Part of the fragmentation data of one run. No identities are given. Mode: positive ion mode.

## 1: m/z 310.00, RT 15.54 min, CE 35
> 175.01,37
> 177.11,48
> 202.02,167
> 203.09,35
> 204.06,219
> 208.17,55
> 209.09,91
> 210.09,35
> 211.14,37
> 240.10,41
> 244.08,413
> 245.10,206
> 246.02,585
> 247.04,176
> 265.84,36
> 266.96,72
> 267.94,600
> 268.96,48
> 279.99,81
> 281.06,112
> 282.02,1000
> 282.96,118

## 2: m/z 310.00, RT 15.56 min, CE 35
> 175.13,42
> 177.09,54
> 180.09,40
> 202.05,119
> 203.14,56
> 204.00,212
> 208.10,62
> 209.13,88
> 210.17,46
> 211.14,48
> 244.02,345
> 245.03,200
> 246.03,622
> 247.05,147
> 265.90,41
> 267.04,88
> 267.97,613
> 269.06,44
> 280.05,67
> 281.03,119
> 282.00,1000
> 283.01,107

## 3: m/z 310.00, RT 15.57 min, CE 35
> 175.04,40
> 177.06,62
> 179.99,29
> 202.03,115
> 203.22,49
> 204.02,203
> 208.08,56
> 209.14,75
> 210.16,58
> 224.89,30
> 244.10,338
> 245.07,226
> 246.06,709
> 247.08,194
> 265.91,40
> 266.96,86
> 267.94,613
> 268.95,68
> 280.17,44
> 281.15,204
> 282.03,1000
> 283.08,123

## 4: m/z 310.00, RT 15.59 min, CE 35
> 175.04,50
> 177.08,67
> 180.00,37
> 202.15,106
> 203.10,55
> 203.98,180
> 208.19,78
> 209.12,89
> 210.17,59
> 211.21,36
> 224.99,37
> 243.98,385
> 244.98,206
> 246.06,690
> 247.15,186
> 266.96,82
> 267.93,625
> 268.89,43
> 279.85,48
> 280.97,128
> 281.96,1000
> 283.04,100

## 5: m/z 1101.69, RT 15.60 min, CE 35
> 339.26,57
> 485.31,101
> 486.21,89
> 504.26,35
> 536.37,34
> 607.30,110
> 632.25,49
> 647.20,168
> 648.33,80
> 665.26,1000
> 666.32,246
> 745.27,41
> 834.10,57
> 859.39,37
> 874.39,28
> 875.32,28
> 891.31,66
> 892.40,92
> 1043.49,278
> 1044.59,57
> 1083.54,222
> 1084.49,108

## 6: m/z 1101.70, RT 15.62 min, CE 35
> 339.13,52
> 485.34,92
> 486.34,83
> 504.24,51
> 514.22,29
> 536.13,47
> 607.39,89
> 647.31,224
> 648.27,65
> 665.26,1000
> 666.31,272
> 745.30,34
> 834.36,67
> 859.33,68
> 875.66,30
> 892.12,137
> 893.31,54
> 970.31,64
> 1043.43,390
> 1044.50,67
> 1083.57,197
> 1084.62,69

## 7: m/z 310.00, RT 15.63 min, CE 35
> 175.10,29
> 177.09,53
> 180.19,28
> 202.00,164
> 202.99,31
> 204.06,246
> 208.19,79
> 209.14,89
> 210.12,49
> 211.11,48
> 240.04,46
> 244.05,362
> 245.05,233
> 246.07,698
> 247.17,172
> 266.87,69
> 267.88,685
> 268.97,59
> 279.92,53
> 280.96,133
> 282.00,1000
> 283.01,137

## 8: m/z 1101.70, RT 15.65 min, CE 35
> 339.42,56
> 485.25,151
> 486.25,73
> 504.08,44
> 514.30,33
> 536.26,53
> 607.41,93
> 647.23,187
> 648.30,102
> 665.27,1000
> 666.24,277
> 745.43,53
> 834.22,39
> 859.41,31
> 891.40,64
> 892.34,140
> 893.42,31
> 988.44,45
> 1043.40,338
> 1044.50,125
> 1083.60,232
> 1084.57,94

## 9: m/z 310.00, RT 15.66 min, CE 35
> 175.09,54
> 177.04,67
> 202.05,131
> 203.05,36
> 203.96,231
> 208.00,70
> 209.16,87
> 210.08,60
> 211.09,43
> 216.16,26
> 240.03,45
> 244.01,414
> 244.97,236
> 246.02,646
> 247.05,201
> 266.97,79
> 267.93,721
> 269.02,70
> 279.96,61
> 281.04,142
> 282.00,1000
> 283.08,131

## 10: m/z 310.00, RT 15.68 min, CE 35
> 175.08,60
> 177.12,69
> 202.04,159
> 203.04,48
> 204.07,218
> 208.10,63
> 209.21,78
> 210.06,38
> 224.94,35
> 239.88,39
> 244.06,418
> 245.06,191
> 246.04,661
> 247.03,152
> 266.02,34
> 266.98,73
> 267.95,545
> 269.02,54
> 280.02,82
> 281.00,132
> 282.01,1000
> 283.10,122

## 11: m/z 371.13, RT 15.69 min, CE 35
> 146.16,97
> 226.11,1000
> 227.20,33

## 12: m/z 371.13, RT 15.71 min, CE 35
> 146.13,109
> 226.10,1000
> 227.21,53

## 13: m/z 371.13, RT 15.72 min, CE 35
> 146.12,99
> 226.04,1000
> 227.19,54

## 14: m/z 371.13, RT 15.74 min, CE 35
> 146.15,101
> 226.11,1000
> 227.10,62

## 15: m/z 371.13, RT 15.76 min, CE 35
> 146.20,104
> 226.03,1000
> 227.03,58

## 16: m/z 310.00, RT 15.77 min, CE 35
> 175.11,50
> 177.14,72
> 202.01,154
> 203.99,219
> 208.13,68
> 209.20,85
> 210.17,40
> 211.20,37
> 240.05,32
> 244.03,390
> 245.03,220
> 246.04,632
> 247.04,178
> 265.97,36
> 266.95,61
> 267.90,602
> 269.01,68
> 279.98,63
> 280.97,127
> 281.99,1000
> 283.09,96
> 291.11,31

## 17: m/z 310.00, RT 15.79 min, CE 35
> 175.07,42
> 177.09,84
> 202.04,151
> 203.08,55
> 204.13,226
> 208.03,62
> 209.09,115
> 210.04,54
> 211.16,43
> 244.05,400
> 245.06,213
> 246.05,714
> 247.13,165
> 266.05,36
> 267.14,85
> 267.96,625
> 268.94,61
> 279.94,66
> 281.16,208
> 282.02,1000
> 283.09,117
> 291.08,29

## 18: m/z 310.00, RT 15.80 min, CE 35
> 174.97,49
> 177.10,71
> 201.99,151
> 203.17,51
> 204.09,169
> 208.13,59
> 209.08,98
> 210.17,42
> 211.07,43
> 239.96,56
> 244.05,385
> 245.07,234
> 246.06,632
> 247.08,185
> 265.96,45
> 266.98,78
> 267.91,649
> 269.03,48
> 280.00,92
> 280.97,128
> 281.98,1000
> 283.13,84

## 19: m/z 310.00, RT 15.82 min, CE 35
> 175.12,55
> 177.06,101
> 180.13,33
> 202.10,154
> 203.11,47
> 204.12,228
> 208.10,74
> 209.11,107
> 210.07,48
> 211.12,33
> 240.14,43
> 244.04,399
> 245.05,213
> 246.05,625
> 247.05,195
> 266.98,80
> 267.94,685
> 269.01,62
> 280.11,73
> 281.19,164
> 282.01,1000
> 283.05,120

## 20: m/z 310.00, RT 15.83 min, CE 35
> 175.04,53
> 177.16,66
> 180.16,33
> 202.06,147
> 203.07,56
> 203.99,212
> 208.19,64
> 209.17,107
> 210.19,56
> 239.96,37
> 244.00,420
> 245.09,235
> 246.05,640
> 247.09,159
> 265.97,40
> 267.07,83
> 267.94,574
> 269.08,66
> 280.08,87
> 281.18,168
> 281.99,1000
> 283.03,117

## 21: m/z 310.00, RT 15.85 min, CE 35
> 175.08,53
> 177.03,91
> 180.15,25
> 202.01,127
> 204.07,189
> 205.02,25
> 208.09,76
> 209.15,74
> 210.08,47
> 211.10,43
> 240.10,35
> 244.07,286
> 245.05,240
> 246.04,685
> 247.11,183
> 267.17,121
> 267.91,545
> 269.06,52
> 279.93,66
> 281.21,182
> 282.01,1000
> 283.13,143

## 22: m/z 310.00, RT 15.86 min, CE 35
> 175.01,32
> 177.08,71
> 202.07,117
> 203.09,32
> 203.95,199
> 208.03,48
> 209.07,103
> 210.18,40
> 211.14,24
> 225.12,23
> 240.05,23
> 244.04,282
> 245.06,202
> 246.05,589
> 247.11,146
> 266.98,62
> 267.95,562
> 269.01,47
> 280.12,25
> 281.11,128
> 282.01,1000
> 283.01,104

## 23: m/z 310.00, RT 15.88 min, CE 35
> 175.11,42
> 177.06,66
> 180.08,40
> 202.11,130
> 203.07,34
> 204.04,214
> 208.12,76
> 209.09,100
> 210.09,47
> 211.26,34
> 217.99,35
> 244.04,350
> 245.02,171
> 246.03,626
> 247.06,164
> 266.94,91
> 267.94,636
> 269.02,63
> 279.95,46
> 281.17,180
> 282.03,1000
> 283.07,149

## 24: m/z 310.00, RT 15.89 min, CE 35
> 175.10,53
> 177.12,74
> 201.98,116
> 203.22,56
> 204.07,209
> 208.27,65
> 209.12,62
> 210.15,51
> 211.15,37
> 240.00,38
> 244.01,411
> 244.99,198
> 246.08,724
> 247.09,137
> 266.01,35
> 267.16,105
> 267.94,632
> 268.99,73
> 279.89,48
> 280.98,100
> 282.00,1000
> 283.06,101

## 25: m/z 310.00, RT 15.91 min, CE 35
> 174.97,39
> 177.02,83
> 202.05,108
> 203.14,53
> 204.00,176
> 208.08,51
> 209.14,101
> 210.11,32
> 211.19,45
> 225.06,34
> 239.98,33
> 244.00,315
> 245.09,227
> 246.07,549
> 247.16,154
> 266.97,74
> 267.93,661
> 269.01,66
> 279.99,39
> 281.00,141
> 281.97,1000
> 282.96,126

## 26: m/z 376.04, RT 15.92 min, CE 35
> 307.93,1000
> 309.00,122

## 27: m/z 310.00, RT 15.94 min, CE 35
> 175.07,55
> 177.06,77
> 201.98,104
> 202.96,57
> 203.96,206
> 208.15,61
> 209.12,86
> 210.12,61
> 211.12,32
> 225.04,31
> 239.98,51
> 244.00,321
> 245.00,211
> 246.02,626
> 247.13,160
> 267.03,78
> 268.03,611
> 268.99,48
> 279.95,32
> 281.06,147
> 281.98,1000
> 283.09,100

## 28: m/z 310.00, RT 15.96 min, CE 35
> 175.04,49
> 177.00,61
> 201.99,145
> 203.14,44
> 204.07,188
> 208.13,70
> 209.23,74
> 210.06,45
> 210.99,53
> 239.97,29
> 244.04,347
> 245.07,234
> 246.04,621
> 247.06,209
> 266.00,29
> 267.13,118
> 267.91,615
> 268.85,58
> 279.99,30
> 280.98,120
> 281.99,1000
> 283.07,114

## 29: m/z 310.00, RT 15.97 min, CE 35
> 175.13,43
> 177.11,78
> 201.97,171
> 204.07,254
> 208.13,86
> 209.13,101
> 210.16,58
> 211.08,37
> 218.02,24
> 239.98,46
> 244.02,439
> 245.20,307
> 246.09,677
> 247.15,176
> 265.98,53
> 266.95,63
> 267.92,666
> 269.04,82
> 280.00,81
> 281.16,207
> 282.00,1000
> 283.09,134

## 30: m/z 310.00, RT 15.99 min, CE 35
> 175.09,52
> 177.08,76
> 201.99,129
> 203.00,50
> 204.09,219
> 208.03,45
> 209.11,104
> 210.08,47
> 210.98,30
> 240.06,26
> 244.06,324
> 245.09,225
> 246.07,633
> 247.13,226
> 266.19,24
> 267.15,83
> 267.90,569
> 268.99,67
> 280.14,49
> 281.08,146
> 282.05,1000
> 283.02,139

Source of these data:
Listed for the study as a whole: Arabidopsis thaliana, blank sample
Mass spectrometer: LTQ-FT (Thermo Fisher Scientific)
Run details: ecotype: Col-0; organism: Arabidopsis thaliana; genotype: wild-type
Data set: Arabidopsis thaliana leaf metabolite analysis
